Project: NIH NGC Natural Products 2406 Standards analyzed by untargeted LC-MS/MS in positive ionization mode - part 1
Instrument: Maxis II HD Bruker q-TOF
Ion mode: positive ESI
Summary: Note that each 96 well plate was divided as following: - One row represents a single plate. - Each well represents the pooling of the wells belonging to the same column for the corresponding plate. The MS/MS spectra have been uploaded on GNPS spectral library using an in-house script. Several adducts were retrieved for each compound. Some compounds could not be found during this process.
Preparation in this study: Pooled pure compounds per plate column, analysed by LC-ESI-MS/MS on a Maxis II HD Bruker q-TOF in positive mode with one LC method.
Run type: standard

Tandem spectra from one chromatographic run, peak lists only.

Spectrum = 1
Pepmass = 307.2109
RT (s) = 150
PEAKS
(307.2121, 171),
(288.8774, 57),
(244.9149, 62),
(239.1153, 164),
(223.1172, 126),
(179.0580, 74),
(172.9890, 57),
(172.0190, 73),
(171.0140, 999),
(156.9973, 129),
(155.0197, 570),
(153.9997, 88),
(153.0033, 302),
(150.9590, 73),
(145.9244, 85),
(138.9886, 91),
(137.0084, 355),
(136.8367, 65),
(123.9911, 58),
(122.9929, 121),
(121.0138, 239),
(104.9817, 107)

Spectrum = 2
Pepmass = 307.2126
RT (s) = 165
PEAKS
(239.1125, 110),
(224.1193, 65),
(223.1178, 124),
(172.9915, 52),
(172.0125, 183),
(171.0129, 999),
(157.0002, 137),
(156.0174, 123),
(155.0194, 384),
(154.9940, 39),
(153.9983, 49),
(153.0027, 645),
(139.0242, 45),
(138.9856, 39),
(137.0079, 537),
(123.9996, 50),
(122.9587, 45),
(121.0161, 123),
(118.9963, 121),
(93.0367, 61),
(86.9755, 53),
(75.0254, 70)

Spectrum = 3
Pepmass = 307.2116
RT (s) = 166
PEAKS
(307.2138, 96),
(239.1137, 56),
(224.1174, 42),
(223.1188, 181),
(221.0995, 55),
(205.1081, 84),
(189.0285, 113),
(172.0152, 104),
(171.0139, 999),
(156.9965, 83),
(156.0207, 109),
(155.0194, 429),
(154.9807, 65),
(153.0034, 276),
(139.0196, 42),
(138.9837, 86),
(137.0078, 479),
(122.9910, 50),
(122.9634, 36),
(122.0193, 49),
(121.0118, 164),
(118.9987, 62)

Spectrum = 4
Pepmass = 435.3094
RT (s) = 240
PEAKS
(322.1873, 664),
(294.1562, 613),
(269.2275, 316),
(222.0924, 191),
(191.1772, 331),
(162.0761, 999),
(149.1359, 164),
(144.0647, 382),
(137.1309, 696),
(135.1147, 296),
(132.0665, 175),
(126.0564, 278),
(123.1158, 558),
(119.0848, 164),
(114.0509, 191),
(109.1004, 618),
(107.0808, 248),
(107.0508, 191),
(96.0444, 544),
(95.0841, 355),
(93.0691, 166),
(81.0701, 327)

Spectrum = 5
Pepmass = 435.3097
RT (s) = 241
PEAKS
(322.1850, 346),
(304.1825, 307),
(294.1470, 157),
(222.0999, 286),
(191.1817, 166),
(180.0857, 505),
(163.1495, 284),
(162.0756, 999),
(149.1309, 163),
(144.0663, 240),
(137.1326, 297),
(135.1147, 144),
(126.0549, 289),
(123.1185, 322),
(121.1025, 162),
(120.0643, 131),
(109.0988, 150),
(96.0437, 146),
(95.0867, 920),
(93.0716, 208),
(81.0700, 398),
(72.0446, 210)

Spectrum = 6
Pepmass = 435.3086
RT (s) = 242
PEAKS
(426.2962, 310),
(322.1865, 353),
(294.1561, 410),
(222.0946, 265),
(205.1953, 205),
(192.0870, 320),
(180.0794, 275),
(163.1472, 188),
(163.0764, 202),
(162.0738, 999),
(145.0692, 165),
(144.0653, 605),
(137.1330, 298),
(126.0559, 539),
(116.0681, 197),
(109.1015, 776),
(96.0440, 201),
(95.0861, 649),
(91.0566, 227),
(85.0266, 287),
(81.0703, 174),
(72.0475, 201)

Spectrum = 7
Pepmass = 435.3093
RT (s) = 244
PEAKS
(323.1840, 155),
(294.1577, 416),
(222.0984, 270),
(193.1942, 179),
(180.0870, 457),
(163.1475, 193),
(162.0775, 999),
(144.0640, 574),
(137.1332, 412),
(133.1016, 255),
(127.0625, 225),
(126.0534, 450),
(123.1154, 212),
(114.0550, 327),
(109.1027, 383),
(109.0282, 161),
(107.0865, 352),
(98.0638, 249),
(96.0452, 219),
(95.0851, 533),
(81.0728, 166),
(70.0674, 211)

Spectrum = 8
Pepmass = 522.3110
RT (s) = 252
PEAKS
(522.3112, 999),
(520.5826, 10),
(517.8393, 10),
(464.3047, 41),
(463.3015, 74),
(463.1500, 9),
(452.2157, 8),
(435.1933, 17),
(395.1715, 19),
(298.3492, 10),
(258.1110, 15),
(257.0960, 17),
(185.0000, 9),
(184.0694, 10),
(169.0463, 8),
(156.0366, 49),
(141.0136, 10),
(130.0207, 10),
(126.0315, 45),
(125.0181, 10),
(112.0118, 10),
(96.9911, 9)

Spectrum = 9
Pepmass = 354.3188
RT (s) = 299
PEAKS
(354.3223, 44),
(332.3080, 59),
(331.3016, 375),
(314.2904, 82),
(313.2903, 346),
(295.2816, 153),
(131.0881, 92),
(117.0727, 284),
(115.0569, 112),
(113.0790, 104),
(107.0518, 45),
(101.0442, 55),
(99.0625, 151),
(97.0442, 149),
(97.0005, 51),
(95.0158, 148),
(93.0381, 100),
(80.0242, 47),
(79.0219, 999),
(77.0411, 65),
(77.0074, 102),
(75.0271, 142)

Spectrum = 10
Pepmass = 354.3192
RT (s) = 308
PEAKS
(332.3009, 270),
(331.3028, 999),
(313.2936, 877),
(295.2787, 502),
(243.2157, 107),
(177.1378, 148),
(148.0764, 84),
(147.0803, 186),
(145.1003, 87),
(145.0731, 82),
(129.0666, 172),
(117.0711, 346),
(115.0559, 133),
(112.9089, 89),
(99.0611, 300),
(97.1023, 92),
(97.0487, 90),
(97.0322, 196),
(95.0854, 103),
(95.0170, 246),
(79.0221, 892),
(75.0279, 86)

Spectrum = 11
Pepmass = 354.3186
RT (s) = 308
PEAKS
(354.3164, 106),
(331.3040, 789),
(314.2979, 154),
(313.2939, 342),
(295.2854, 233),
(147.0804, 128),
(145.1090, 106),
(131.0858, 121),
(129.0724, 85),
(117.0724, 293),
(115.0580, 113),
(113.0766, 140),
(111.0620, 103),
(101.0430, 102),
(99.0640, 98),
(97.0333, 96),
(95.0146, 233),
(93.0352, 150),
(79.0211, 999),
(77.0405, 121),
(77.0043, 146),
(75.0256, 92)

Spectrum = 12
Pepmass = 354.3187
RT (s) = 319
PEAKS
(331.3007, 469),
(313.2907, 442),
(295.2869, 165),
(153.0953, 106),
(147.0831, 114),
(131.0908, 107),
(129.0732, 127),
(118.0755, 95),
(117.0744, 619),
(113.0817, 85),
(103.0575, 190),
(101.0433, 79),
(99.0598, 175),
(97.0334, 172),
(95.0167, 428),
(93.0381, 232),
(85.0995, 74),
(83.0866, 81),
(79.0222, 999),
(77.0364, 87),
(77.0063, 165),
(75.0268, 219)

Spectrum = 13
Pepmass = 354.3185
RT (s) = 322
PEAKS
(349.3122, 107),
(331.3062, 406),
(314.2819, 128),
(313.2916, 999),
(295.2828, 149),
(245.2502, 71),
(229.1984, 77),
(209.1672, 96),
(150.1040, 90),
(145.1070, 82),
(131.0893, 235),
(127.0953, 72),
(121.0650, 120),
(117.0731, 282),
(116.0496, 73),
(113.0775, 158),
(109.1007, 74),
(99.0600, 163),
(85.0520, 147),
(79.0210, 177),
(77.0417, 114),
(75.0242, 99)

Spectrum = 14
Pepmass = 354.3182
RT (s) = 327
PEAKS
(354.3161, 214),
(349.3042, 156),
(332.3072, 297),
(331.3004, 999),
(313.2927, 543),
(295.2802, 295),
(285.2621, 128),
(147.0869, 155),
(135.0850, 253),
(131.0903, 424),
(129.0701, 135),
(121.0689, 139),
(117.0728, 386),
(115.0565, 290),
(113.0767, 217),
(111.0642, 204),
(99.0614, 221),
(97.0463, 380),
(95.0175, 156),
(79.0203, 966),
(77.0057, 400),
(75.0269, 244)

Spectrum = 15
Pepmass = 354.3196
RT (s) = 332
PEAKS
(331.2981, 69),
(268.2461, 49),
(147.0844, 95),
(129.0749, 50),
(117.0720, 546),
(113.0780, 75),
(111.0632, 51),
(107.0540, 69),
(103.0582, 126),
(101.0389, 66),
(99.0614, 156),
(97.0467, 73),
(97.0296, 108),
(95.0905, 84),
(95.0155, 209),
(94.0297, 60),
(93.0352, 107),
(80.9990, 59),
(79.0202, 999),
(77.0440, 140),
(77.0053, 182),
(75.0259, 168)

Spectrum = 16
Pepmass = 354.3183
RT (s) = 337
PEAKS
(349.3103, 137),
(332.2958, 167),
(331.3017, 999),
(314.2954, 111),
(313.2909, 673),
(311.2744, 138),
(295.2824, 287),
(245.2291, 150),
(147.0847, 272),
(145.0688, 135),
(135.0831, 150),
(131.0889, 209),
(117.0715, 252),
(99.0624, 266),
(97.0474, 250),
(97.0320, 131),
(95.0169, 232),
(93.0336, 143),
(80.0212, 122),
(79.0212, 990),
(77.0053, 192),
(75.0256, 112)

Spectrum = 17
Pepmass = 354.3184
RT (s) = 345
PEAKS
(354.3235, 80),
(349.3119, 90),
(331.3052, 339),
(313.2917, 656),
(295.2784, 133),
(147.0810, 70),
(141.1089, 78),
(131.0894, 112),
(117.0723, 302),
(115.0581, 107),
(113.0779, 183),
(100.0608, 66),
(99.0639, 222),
(97.0476, 159),
(95.0155, 326),
(93.0348, 284),
(89.0430, 67),
(85.0475, 166),
(80.0198, 107),
(79.0209, 999),
(77.0045, 130),
(75.0266, 204)

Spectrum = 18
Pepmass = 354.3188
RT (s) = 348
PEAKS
(331.3026, 452),
(313.2904, 336),
(296.2823, 81),
(295.2800, 143),
(159.1164, 130),
(155.1288, 98),
(147.0822, 140),
(131.0501, 128),
(117.0736, 159),
(113.0752, 111),
(111.0606, 102),
(107.0532, 140),
(103.0574, 126),
(99.0629, 699),
(97.0447, 163),
(95.0156, 149),
(93.0363, 212),
(80.0206, 96),
(79.0218, 999),
(77.0430, 121),
(77.0050, 295),
(75.0256, 235)

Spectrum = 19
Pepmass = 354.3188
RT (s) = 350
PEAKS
(331.2953, 215),
(331.1132, 90),
(311.2743, 143),
(221.2105, 96),
(163.1170, 128),
(147.0816, 76),
(145.0577, 95),
(117.0699, 231),
(113.0766, 155),
(99.0607, 121),
(99.0372, 87),
(98.0478, 165),
(98.0356, 129),
(97.0286, 126),
(95.0141, 312),
(93.0359, 466),
(87.0252, 126),
(80.9986, 76),
(80.0221, 137),
(79.0211, 999),
(77.0049, 366),
(75.0250, 622)

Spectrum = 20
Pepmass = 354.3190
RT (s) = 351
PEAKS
(354.3224, 76),
(349.3147, 62),
(331.2994, 537),
(314.2939, 69),
(313.2888, 237),
(295.2782, 58),
(149.0973, 58),
(147.0826, 73),
(135.0792, 52),
(129.0706, 90),
(118.0737, 60),
(117.0704, 176),
(115.0556, 64),
(114.0805, 57),
(113.0265, 114),
(99.0647, 111),
(93.0371, 158),
(91.0575, 64),
(79.0214, 999),
(77.0062, 160),
(75.0275, 132),
(71.0315, 94)

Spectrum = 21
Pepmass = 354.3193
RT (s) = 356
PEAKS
(354.3220, 176),
(331.3044, 787),
(313.2910, 468),
(295.2858, 345),
(149.1014, 144),
(131.0869, 183),
(129.0722, 138),
(127.0901, 96),
(117.0726, 563),
(113.0776, 281),
(103.0607, 106),
(101.0419, 166),
(99.0630, 236),
(97.0475, 243),
(97.0320, 132),
(95.0161, 405),
(93.0355, 295),
(85.0485, 99),
(79.0219, 999),
(77.0394, 84),
(77.0060, 372),
(75.0263, 237)

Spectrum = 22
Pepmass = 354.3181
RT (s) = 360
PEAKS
(313.2924, 394),
(301.2533, 101),
(245.2292, 152),
(245.1824, 85),
(229.1897, 102),
(147.0852, 100),
(131.0884, 335),
(118.0226, 84),
(117.0716, 165),
(113.0790, 165),
(103.0540, 75),
(99.0619, 131),
(97.0503, 391),
(97.0310, 105),
(95.0895, 77),
(95.0159, 337),
(93.0363, 239),
(79.0221, 999),
(77.0414, 80),
(77.0049, 150),
(75.0255, 76),
(73.0507, 87)

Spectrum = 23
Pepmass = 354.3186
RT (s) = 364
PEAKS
(332.3128, 167),
(331.3023, 999),
(314.2955, 158),
(313.2905, 878),
(295.2781, 140),
(271.2474, 129),
(145.1042, 232),
(141.1119, 139),
(135.0825, 112),
(131.0897, 389),
(127.0919, 162),
(117.0715, 343),
(113.0772, 196),
(103.0560, 167),
(99.0628, 432),
(97.0473, 384),
(97.0309, 133),
(95.0130, 248),
(79.0212, 401),
(77.0415, 117),
(77.0066, 196),
(75.0238, 159)

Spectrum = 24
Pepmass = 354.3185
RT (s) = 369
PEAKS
(354.3207, 312),
(332.3028, 165),
(331.3032, 999),
(314.2953, 97),
(313.2880, 848),
(295.2812, 220),
(161.0942, 73),
(145.1055, 131),
(135.0877, 82),
(118.0755, 86),
(117.0745, 266),
(115.0548, 103),
(113.0274, 147),
(97.0316, 100),
(95.0154, 425),
(94.0358, 110),
(93.0384, 114),
(80.0238, 95),
(79.0205, 716),
(77.0055, 177),
(75.0261, 87),
(74.0531, 72)

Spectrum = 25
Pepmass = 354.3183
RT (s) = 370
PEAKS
(332.3015, 261),
(331.3035, 999),
(313.2936, 724),
(296.2773, 145),
(295.2785, 297),
(147.0835, 136),
(145.1014, 191),
(117.0697, 174),
(115.0585, 117),
(113.0768, 139),
(111.0616, 171),
(107.0524, 135),
(101.0424, 124),
(99.0620, 449),
(97.0459, 141),
(97.0253, 132),
(95.0156, 316),
(93.0364, 225),
(85.0483, 234),
(79.0211, 919),
(75.0255, 118),
(71.0303, 116)

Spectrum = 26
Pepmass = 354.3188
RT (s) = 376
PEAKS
(332.3030, 79),
(331.3026, 253),
(314.2948, 100),
(313.2938, 501),
(295.2804, 113),
(197.1764, 59),
(161.1010, 101),
(147.0814, 87),
(131.0879, 99),
(117.0723, 258),
(115.0589, 69),
(113.0768, 88),
(113.0265, 87),
(103.0557, 69),
(99.0621, 179),
(97.0451, 118),
(97.0324, 89),
(95.0159, 171),
(93.0379, 201),
(79.0216, 999),
(77.0065, 254),
(75.0277, 134)

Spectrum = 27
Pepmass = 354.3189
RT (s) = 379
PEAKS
(349.3082, 139),
(332.3037, 163),
(331.3018, 942),
(331.2598, 113),
(313.2907, 403),
(295.2840, 219),
(295.2561, 131),
(261.2311, 167),
(215.1865, 139),
(214.1679, 130),
(201.1725, 181),
(131.0897, 390),
(113.0765, 289),
(99.0644, 139),
(97.0467, 179),
(97.0311, 110),
(95.0504, 222),
(93.0385, 143),
(79.0209, 999),
(77.0045, 274),
(75.0265, 626),
(74.9866, 147)

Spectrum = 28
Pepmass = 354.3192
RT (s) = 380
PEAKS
(354.3196, 118),
(331.3032, 999),
(329.2874, 137),
(314.2991, 206),
(313.2949, 932),
(295.2766, 253),
(251.2495, 123),
(229.2005, 94),
(161.1317, 181),
(143.1077, 99),
(143.0843, 97),
(117.0732, 362),
(111.0627, 153),
(95.0325, 127),
(95.0147, 118),
(94.0365, 117),
(89.0383, 96),
(81.0026, 127),
(79.0210, 495),
(77.0401, 134),
(77.0063, 340),
(75.0263, 108)

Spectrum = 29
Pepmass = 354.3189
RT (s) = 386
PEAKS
(331.3016, 319),
(314.2879, 100),
(313.2941, 479),
(295.2878, 89),
(245.2323, 81),
(147.0842, 129),
(131.0889, 71),
(121.0704, 99),
(117.0737, 342),
(113.0785, 72),
(111.0631, 170),
(107.0543, 70),
(99.0623, 105),
(97.0450, 170),
(97.0317, 139),
(95.0161, 289),
(93.0373, 365),
(85.0494, 130),
(79.0217, 999),
(77.0396, 68),
(77.0062, 310),
(75.0265, 244)

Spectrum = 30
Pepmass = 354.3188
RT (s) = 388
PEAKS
(332.3083, 236),
(331.2997, 999),
(314.2946, 152),
(313.2921, 830),
(311.2744, 127),
(295.2809, 664),
(181.1731, 157),
(149.0977, 121),
(147.0819, 120),
(145.1041, 200),
(143.0560, 117),
(131.0919, 150),
(117.0729, 351),
(113.0766, 224),
(113.0267, 144),
(103.0582, 250),
(99.0603, 329),
(97.0321, 280),
(95.0153, 279),
(85.0472, 114),
(79.0214, 184),
(75.0259, 140)

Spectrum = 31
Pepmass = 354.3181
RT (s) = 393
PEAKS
(349.3048, 85),
(331.3014, 999),
(314.2973, 137),
(313.2927, 771),
(295.2789, 240),
(147.0839, 123),
(131.0902, 205),
(121.0707, 97),
(117.0733, 113),
(115.0571, 117),
(113.0259, 183),
(99.0636, 295),
(97.0472, 273),
(95.0168, 387),
(93.0350, 247),
(85.0461, 127),
(80.9998, 165),
(80.0198, 106),
(79.0203, 988),
(77.0415, 194),
(77.0069, 267),
(75.0263, 176)

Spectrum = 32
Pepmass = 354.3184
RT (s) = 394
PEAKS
(354.3184, 83),
(349.3106, 80),
(332.2984, 75),
(331.2992, 323),
(313.2908, 478),
(295.2822, 133),
(147.0815, 177),
(135.0860, 210),
(129.0725, 76),
(121.0669, 97),
(117.0705, 307),
(115.0574, 103),
(99.0600, 73),
(97.0363, 119),
(95.0167, 250),
(93.0397, 130),
(85.0449, 107),
(80.0241, 110),
(79.0210, 999),
(77.0394, 84),
(77.0050, 136),
(75.0275, 354)

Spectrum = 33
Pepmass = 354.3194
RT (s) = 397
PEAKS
(349.3154, 156),
(332.3037, 127),
(331.3014, 955),
(313.2946, 999),
(301.2611, 154),
(296.2755, 163),
(295.2831, 453),
(155.1788, 119),
(147.0867, 201),
(143.0867, 169),
(131.0880, 164),
(129.0747, 244),
(121.0680, 135),
(117.0713, 490),
(113.0776, 455),
(99.0628, 546),
(97.0309, 134),
(95.0155, 152),
(85.0483, 150),
(83.0884, 107),
(79.0212, 623),
(77.0054, 298)

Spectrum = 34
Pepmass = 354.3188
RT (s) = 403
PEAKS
(332.3017, 117),
(331.3038, 854),
(314.2982, 139),
(313.2906, 599),
(295.2836, 178),
(147.0839, 116),
(131.0901, 469),
(129.0760, 105),
(117.0731, 501),
(115.0579, 122),
(113.0784, 107),
(113.0246, 98),
(101.0441, 123),
(99.0657, 155),
(97.0474, 132),
(95.0149, 307),
(93.0370, 190),
(85.0489, 126),
(80.0202, 201),
(79.0216, 999),
(77.0068, 430),
(75.0251, 138)

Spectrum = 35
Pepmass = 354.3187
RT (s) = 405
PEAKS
(349.3109, 127),
(331.3041, 848),
(314.2957, 239),
(313.2892, 703),
(295.2799, 195),
(149.0987, 121),
(147.0842, 214),
(131.0893, 213),
(117.0736, 155),
(115.0573, 264),
(113.0794, 122),
(103.0583, 302),
(101.0420, 130),
(99.0630, 475),
(97.0456, 349),
(97.0328, 389),
(95.0165, 367),
(93.0369, 200),
(80.0210, 166),
(79.0209, 999),
(77.0079, 200),
(75.0270, 400)

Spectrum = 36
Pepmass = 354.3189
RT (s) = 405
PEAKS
(331.3045, 663),
(313.2914, 269),
(295.2790, 430),
(293.2721, 98),
(293.2294, 113),
(278.8889, 97),
(253.2289, 100),
(239.2144, 106),
(238.7701, 106),
(151.1508, 117),
(135.0831, 142),
(131.0936, 117),
(131.0476, 106),
(117.0760, 102),
(113.0813, 145),
(99.0603, 397),
(99.0273, 108),
(95.0183, 161),
(93.0366, 231),
(89.0457, 87),
(80.0096, 117),
(79.0214, 999)

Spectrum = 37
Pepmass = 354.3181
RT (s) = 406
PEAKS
(354.3139, 202),
(332.3021, 160),
(331.2998, 795),
(331.2670, 180),
(313.2920, 769),
(255.1819, 118),
(223.1898, 112),
(181.2009, 121),
(147.0854, 135),
(131.0878, 330),
(117.0731, 409),
(115.0554, 170),
(115.0175, 119),
(113.0792, 202),
(97.0311, 413),
(95.0151, 414),
(93.0382, 277),
(79.0225, 999),
(78.9967, 105),
(77.0023, 304),
(75.0245, 322),
(71.0313, 160)

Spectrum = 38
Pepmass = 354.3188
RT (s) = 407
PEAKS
(349.3098, 187),
(331.3003, 999),
(313.2936, 918),
(296.2863, 101),
(295.2832, 195),
(285.2595, 93),
(169.1413, 106),
(145.1022, 163),
(145.0732, 100),
(131.0903, 294),
(131.0533, 114),
(127.0950, 153),
(117.0714, 187),
(116.0542, 129),
(103.0479, 154),
(99.0643, 254),
(98.0512, 113),
(95.0152, 195),
(93.0375, 230),
(89.9070, 105),
(89.0441, 100),
(79.0210, 754)

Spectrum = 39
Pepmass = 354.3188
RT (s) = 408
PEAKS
(354.3211, 174),
(349.3111, 91),
(332.3027, 260),
(331.3044, 840),
(314.2878, 95),
(313.2924, 288),
(295.2786, 256),
(293.2781, 78),
(149.0801, 82),
(147.0831, 135),
(117.0716, 209),
(113.0275, 195),
(99.0599, 227),
(97.0484, 261),
(95.0158, 205),
(93.0340, 370),
(87.0255, 91),
(80.0173, 89),
(79.0215, 999),
(77.0083, 255),
(75.0291, 82),
(73.0409, 110)

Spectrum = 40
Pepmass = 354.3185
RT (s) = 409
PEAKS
(332.3000, 192),
(331.3003, 575),
(331.2671, 90),
(314.2975, 227),
(313.2933, 999),
(295.2832, 221),
(293.2477, 75),
(147.0872, 126),
(141.1059, 122),
(139.1548, 102),
(131.0970, 72),
(128.0952, 76),
(117.0732, 412),
(113.0777, 96),
(103.0520, 75),
(99.0616, 144),
(95.0141, 235),
(93.0222, 98),
(85.0466, 139),
(79.0222, 622),
(77.0431, 73),
(77.0068, 212)

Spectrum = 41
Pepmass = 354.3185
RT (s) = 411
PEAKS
(354.3186, 129),
(349.3188, 88),
(331.3019, 739),
(314.2894, 86),
(313.2953, 403),
(295.2854, 174),
(135.0821, 80),
(131.0884, 301),
(125.0806, 82),
(117.0738, 192),
(115.0565, 96),
(113.0255, 92),
(99.0629, 165),
(97.0478, 157),
(95.0174, 214),
(93.0366, 197),
(85.0483, 77),
(83.0847, 77),
(79.0214, 999),
(77.0422, 73),
(77.0070, 147),
(75.0259, 185)

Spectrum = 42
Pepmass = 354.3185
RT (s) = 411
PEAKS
(333.3052, 108),
(331.3007, 793),
(314.2936, 133),
(313.2932, 546),
(295.2776, 186),
(231.2115, 118),
(161.1023, 173),
(147.0863, 175),
(131.0860, 212),
(129.0730, 153),
(117.0716, 502),
(113.0770, 106),
(99.0620, 194),
(97.0472, 166),
(97.0224, 105),
(95.0161, 411),
(93.0367, 107),
(80.0212, 118),
(79.0211, 999),
(77.0427, 156),
(77.0042, 175),
(75.0277, 256)

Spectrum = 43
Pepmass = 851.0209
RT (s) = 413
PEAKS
(810.0049, 69),
(809.0034, 169),
(808.2928, 59),
(807.9977, 999),
(740.5155, 34),
(693.9893, 63),
(675.9706, 188),
(563.9752, 38),
(543.9500, 41),
(436.9422, 32),
(360.4273, 69),
(206.9693, 60),
(166.9272, 56),
(164.9583, 36),
(151.9372, 64),
(86.9836, 59),
(83.0815, 95)

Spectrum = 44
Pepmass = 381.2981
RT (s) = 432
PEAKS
(381.2989, 999),
(365.3013, 42),
(177.0899, 41),
(126.0946, 43)

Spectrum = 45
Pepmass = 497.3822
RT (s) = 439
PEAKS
(497.3805, 999),
(461.8271, 42),
(456.2053, 41),
(429.9467, 73),
(423.8342, 74),
(364.1202, 56),
(257.1153, 47),
(173.1269, 75),
(171.0104, 53),
(155.0210, 86),
(137.0065, 110),
(107.0566, 60)

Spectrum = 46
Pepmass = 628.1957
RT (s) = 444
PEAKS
(429.0930, 129),
(372.1011, 88),
(371.0985, 415),
(359.0236, 180),
(356.0676, 195),
(355.0694, 999),
(303.0167, 93),
(300.0619, 180),
(299.0604, 843),
(297.0798, 162),
(286.0125, 162),
(285.0088, 510),
(284.0270, 97),
(283.0391, 92),
(281.0472, 109),
(266.9980, 146),
(225.0415, 817),
(223.0629, 476),
(207.0325, 100),
(167.0549, 202),
(91.0583, 271),
(73.0466, 93)

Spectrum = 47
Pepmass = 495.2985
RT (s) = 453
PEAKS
(495.3031, 999),
(343.9834, 59),
(340.9661, 51),
(313.2856, 55),
(308.8058, 85),
(284.8010, 52),
(237.1061, 62),
(211.8842, 62),
(211.0425, 65),
(208.2456, 92),
(205.0083, 68),
(161.1222, 62),
(154.9908, 48),
(151.9392, 71),
(150.9684, 83)

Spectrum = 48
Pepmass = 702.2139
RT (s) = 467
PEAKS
(446.1211, 100),
(445.1266, 229),
(429.0884, 289),
(373.0880, 86),
(372.0993, 203),
(371.0983, 638),
(361.0273, 107),
(359.0263, 418),
(356.0699, 247),
(355.0696, 739),
(301.0579, 95),
(300.0591, 228),
(299.0602, 999),
(297.0810, 104),
(285.0101, 559),
(281.0550, 127),
(226.0425, 114),
(225.0414, 945),
(223.0631, 490),
(167.0539, 270),
(91.0576, 275),
(73.0467, 240)
